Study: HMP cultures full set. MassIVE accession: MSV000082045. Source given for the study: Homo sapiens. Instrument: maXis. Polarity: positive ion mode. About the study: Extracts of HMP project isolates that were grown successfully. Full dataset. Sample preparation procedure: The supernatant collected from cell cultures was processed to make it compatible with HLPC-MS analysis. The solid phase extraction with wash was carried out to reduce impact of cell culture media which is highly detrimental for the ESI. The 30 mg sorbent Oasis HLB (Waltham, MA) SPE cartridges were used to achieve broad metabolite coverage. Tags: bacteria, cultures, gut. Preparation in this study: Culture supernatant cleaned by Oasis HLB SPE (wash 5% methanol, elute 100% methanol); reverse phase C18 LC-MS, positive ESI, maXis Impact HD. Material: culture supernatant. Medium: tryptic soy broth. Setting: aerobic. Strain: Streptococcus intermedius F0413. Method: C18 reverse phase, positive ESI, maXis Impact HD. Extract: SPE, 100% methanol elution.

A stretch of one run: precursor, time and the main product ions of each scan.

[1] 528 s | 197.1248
```text
197.124	100
169.143	14
100.072	10
121.095	9
163.141	7
```

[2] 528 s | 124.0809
```text
124.082	100
106.070	16
```

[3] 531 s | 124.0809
```text
124.081	100
106.065	10
83.052	6
82.937	4
```

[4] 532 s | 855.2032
```text
855.203	100
371.099	25
223.062	15
373.098	14
355.064	12
356.072	11
372.096	10
285.008	9
225.044	8
299.076	8
431.081	8
445.120	8
300.059	8
297.084	6
```

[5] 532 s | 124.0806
```text
124.080	100
106.066	12
112.034	8
107.049	6
83.051	4
```

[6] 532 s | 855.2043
```text
855.201	100
371.098	23
372.099	17
355.066	15
356.070	14
223.059	13
225.043	11
373.101	10
299.056	10
447.119	10
357.065	8
300.059	7
190.897	7
301.063	6
```

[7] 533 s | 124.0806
```text
124.082	100
106.066	33
83.053	6
```

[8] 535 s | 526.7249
```text
190.903	100
208.909	23
191.901	18
136.071	18
191.077	14
524.418	14
184.884	13
270.199	13
139.051	11
244.842	11
192.898	10
434.053	10
327.184	9
141.143	9
```

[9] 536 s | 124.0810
```text
124.081	100
106.065	11
```

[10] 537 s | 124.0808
```text
124.081	100
83.052	5
```

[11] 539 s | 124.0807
```text
124.082	100
106.069	11
83.053	6
```

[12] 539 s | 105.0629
```text
105.064	100
103.049	11
```

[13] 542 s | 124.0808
```text
124.081	100
83.054	12
106.063	4
80.041	3
```

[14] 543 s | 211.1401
```text
211.142	100
135.113	27
183.145	22
114.087	21
86.087	19
114.059	13
154.082	13
167.143	13
157.066	11
193.105	11
97.094	10
84.037	10
173.096	8
191.899	8
```

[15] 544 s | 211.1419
```text
211.140	100
98.051	11
168.139	10
86.091	10
165.039	9
109.092	8
97.094	6
174.136	6
121.061	6
150.113	6
154.071	4
183.142	4
100.065	4
```

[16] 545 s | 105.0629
```text
105.062	100
103.047	11
79.047	6
```

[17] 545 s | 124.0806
```text
124.081	100
106.070	9
105.065	6
81.024	6
```

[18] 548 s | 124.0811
```text
124.080	100
106.066	11
107.054	4
83.052	4
```

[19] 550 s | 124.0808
```text
124.081	100
106.065	16
84.036	9
83.050	6
105.067	3
```

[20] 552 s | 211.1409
```text
211.142	100
86.089	12
136.078	7
98.044	6
100.069	6
136.118	5
194.094	4
114.087	4
94.056	4
149.122	3
153.114	3
124.076	2
```

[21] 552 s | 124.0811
```text
124.081	100
106.064	6
83.051	4
79.045	4
```

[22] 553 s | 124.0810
```text
124.081	100
106.067	4
105.065	4
104.040	3
115.957	2
```

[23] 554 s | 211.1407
```text
211.144	100
86.089	22
98.052	10
114.088	10
183.142	7
136.113	7
83.059	6
126.052	6
138.116	6
121.050	5
166.092	5
137.090	4
152.142	4
86.041	4
```

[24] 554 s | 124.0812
```text
124.080	100
106.066	13
84.056	5
83.063	5
118.058	3
```

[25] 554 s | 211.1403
```text
211.141	100
86.087	17
138.126	16
154.070	7
183.144	7
97.093	6
114.087	6
195.129	6
136.119	6
169.060	6
135.111	5
182.114	3
```

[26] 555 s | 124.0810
```text
124.082	100
106.062	5
84.038	4
83.049	4
```

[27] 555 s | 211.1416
```text
211.140	100
86.088	27
136.075	12
154.061	9
184.147	9
182.086	8
99.043	7
98.053	7
138.117	7
110.054	6
114.083	5
183.149	5
74.993	4
```

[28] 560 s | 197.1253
```text
197.123	100
184.061	9
83.079	9
89.063	9
109.094	9
155.067	8
161.097	7
97.098	6
137.112	6
141.140	6
98.052	5
153.083	5
153.099	5
```

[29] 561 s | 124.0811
```text
124.081	100
107.050	5
```

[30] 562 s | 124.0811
```text
124.083	100
83.053	4
105.064	3
121.957	2
106.070	2
110.937	2
```
